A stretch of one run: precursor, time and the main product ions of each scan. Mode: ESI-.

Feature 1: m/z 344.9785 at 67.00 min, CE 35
281.0773[100]
327.3147[4]

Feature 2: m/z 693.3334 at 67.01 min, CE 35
647.1290[100]
664.9540[32]
633.8343[31]
649.1734[30]
589.3353[29]
501.5325[23]
562.5069[21]
675.5927[21]
343.2298[20]
310.2552[16]
624.5211[16]
667.7949[14]
406.1879[13]
570.6061[13]
605.6490[13]
476.3819[12]
335.1301[11]
590.3604[10]
268.3047[10]
311.2495[8]
608.8327[8]
397.3804[7]
359.6918[7]
413.0673[7]
607.3564[7]
601.2692[7]
651.7189[6]
420.3563[6]

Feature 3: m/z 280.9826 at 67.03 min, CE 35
263.1844[100]
265.0192[96]
237.0210[88]
235.1541[53]
219.1423[21]
181.1821[14]
232.9139[14]
194.8034[12]
96.9972[10]
109.0866[9]
119.0107[9]
130.8715[8]
251.1270[7]
197.2355[6]
163.2024[6]
143.1521[5]
169.0045[4]
113.0295[4]
204.8974[4]
185.0995[4]
182.9725[4]
239.1918[3]

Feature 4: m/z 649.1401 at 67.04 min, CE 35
605.2678[100]
612.8365[6]
465.3588[5]
631.4410[4]
630.7675[3]
602.9485[3]

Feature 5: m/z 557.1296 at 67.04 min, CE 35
513.2311[100]
471.0155[4]

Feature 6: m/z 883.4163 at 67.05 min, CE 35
820.7690[100]
838.6843[75]
865.5106[62]
839.4122[61]
804.9077[58]
325.1875[54]
749.4725[46]
805.5207[45]
271.8875[41]
343.9661[38]
823.6252[36]
402.0598[36]
823.0101[35]
843.7154[30]
671.0461[26]
837.2450[24]
810.9349[21]
727.4321[14]
772.5337[14]
537.7391[10]

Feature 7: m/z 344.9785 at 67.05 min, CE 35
280.9936[100]
327.2291[8]

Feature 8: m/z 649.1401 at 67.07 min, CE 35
605.2995[100]
604.3345[6]
602.4042[5]
627.1147[4]
483.3806[4]
630.7228[3]
561.1608[3]

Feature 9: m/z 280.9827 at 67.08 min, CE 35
263.2021[100]
234.9563[59]
237.0576[51]
265.0816[44]
252.8658[14]
96.9647[11]
245.2933[9]
207.1267[7]
160.9819[7]
239.0379[7]
138.9791[6]
167.1471[6]
143.0782[6]
196.2481[5]
208.9687[4]
155.0234[4]
153.0793[4]
221.2819[4]
131.0855[3]
182.9687[3]
121.1521[3]
251.2263[3]

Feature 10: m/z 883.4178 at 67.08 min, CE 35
820.6472[100]
827.7463[94]
587.2911[93]
739.5276[80]
663.0126[70]
761.2274[70]
865.5888[66]
406.4821[57]
847.3839[49]
677.9789[42]
325.3444[34]
827.1368[33]
685.1514[33]
825.1076[31]
811.6489[28]
732.2855[14]
864.5463[13]
563.4346[13]
572.9280[12]
856.6233[12]

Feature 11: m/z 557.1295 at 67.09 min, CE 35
513.2393[100]
471.3817[7]
511.3173[3]

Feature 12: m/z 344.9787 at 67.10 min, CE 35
280.9799[100]
327.3151[8]
301.2661[4]

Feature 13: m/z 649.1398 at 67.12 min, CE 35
605.2343[100]
630.4255[5]
318.9231[3]

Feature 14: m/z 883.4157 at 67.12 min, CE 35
838.9096[100]
864.6489[77]
839.6366[48]
865.5970[42]
837.3836[29]
749.2371[27]
851.4356[24]
756.0319[22]
842.3408[17]
513.1574[16]
866.8346[16]
803.3879[16]
823.8552[15]
587.3257[14]
834.8325[14]
821.3442[12]
809.0748[11]
863.1293[7]
642.4515[7]
325.3672[7]
853.3732[6]
557.3894[6]

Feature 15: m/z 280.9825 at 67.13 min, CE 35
263.0776[100]
235.0906[77]
236.9752[72]
265.0035[53]
219.0886[40]
223.0333[11]
201.1439[10]
228.0533[6]
143.1570[6]
99.0470[6]
97.0039[5]
197.1632[5]
208.9764[5]
174.9082[5]
153.1226[5]
253.2252[4]
213.0919[3]

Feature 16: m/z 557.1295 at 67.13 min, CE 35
513.2632[100]

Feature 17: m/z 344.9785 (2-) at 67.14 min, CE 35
280.9595[100]
327.3322[12]
183.1324[5]

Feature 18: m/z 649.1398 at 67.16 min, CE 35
605.3229[100]
631.5321[10]
465.4082[7]
398.1806[3]
603.3930[3]

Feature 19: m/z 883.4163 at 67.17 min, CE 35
839.2511[100]
333.3584[27]
864.4946[26]
327.1029[23]
821.2744[22]
289.9492[14]
605.3085[13]
709.4155[12]
854.8249[11]
469.5448[8]
642.2586[7]
820.0845[5]
845.9728[4]
836.5511[4]
532.4329[3]
847.3865[3]

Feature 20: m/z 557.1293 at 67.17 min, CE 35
513.1429[100]

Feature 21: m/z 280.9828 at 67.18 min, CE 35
263.1905[100]
236.8766[93]
235.0121[68]
265.2405[62]
170.9893[25]
239.0800[23]
223.1155[18]
221.2440[15]
161.0633[13]
212.1072[13]
253.2079[13]
125.0780[12]
153.1462[10]
131.0651[7]
186.9927[7]
132.9187[7]
208.0186[7]
96.9182[7]
207.0245[7]
202.0386[6]
157.0649[6]
162.1628[5]
168.9902[5]
263.9541[4]
239.9814[4]
181.1831[4]
155.0457[4]
201.2210[3]

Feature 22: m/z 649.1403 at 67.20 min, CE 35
605.3101[100]
631.3001[5]
559.5624[4]
602.9805[4]
465.4474[3]

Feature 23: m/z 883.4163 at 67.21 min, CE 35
839.6018[100]
864.9241[86]
821.6109[57]
814.9479[54]
493.3620[52]
643.4633[52]
728.4087[36]
819.8281[35]
838.3594[34]
417.2661[31]
477.9714[30]
739.2912[29]
844.4960[28]
545.1409[27]
495.5768[26]
539.4895[26]
853.0067[21]
787.6448[21]
747.5476[18]
799.6556[18]
811.3021[15]
865.6673[11]
775.0005[10]

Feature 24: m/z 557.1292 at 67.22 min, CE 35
513.2003[100]
538.9894[4]
349.2806[3]

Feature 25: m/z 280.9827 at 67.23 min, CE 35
263.3050[100]
265.1352[75]
235.0067[51]
237.0314[36]
181.0877[27]
169.1187[24]
253.1743[11]
149.0487[8]
219.1452[8]
142.8574[6]
195.1483[6]
182.8813[5]
266.2574[5]
97.0336[5]
167.0855[4]
197.0406[4]
154.9826[4]
137.1365[3]
165.1715[3]
201.1774[3]

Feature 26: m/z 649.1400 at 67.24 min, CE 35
605.2087[100]
631.2863[7]
617.2769[3]

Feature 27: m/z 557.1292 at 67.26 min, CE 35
513.2082[100]
471.1864[5]

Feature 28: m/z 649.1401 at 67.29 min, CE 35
605.2917[100]
631.0958[7]
557.4658[4]
465.4940[3]
483.3699[3]
508.2431[3]

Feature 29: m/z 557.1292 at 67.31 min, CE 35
513.2798[100]

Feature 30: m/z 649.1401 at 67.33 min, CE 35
605.3092[100]
465.4401[7]
631.3989[4]

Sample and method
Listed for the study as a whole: Petroselinum crispum, blank sample
Acquired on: LTQ-FT (Thermo Fisher Scientific)
Run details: tissue: shoot; cultivar: Paramount; treatment: cultivation shelf grown; organism: Petroselinum crispum
Data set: LC-MS analysis of parsley
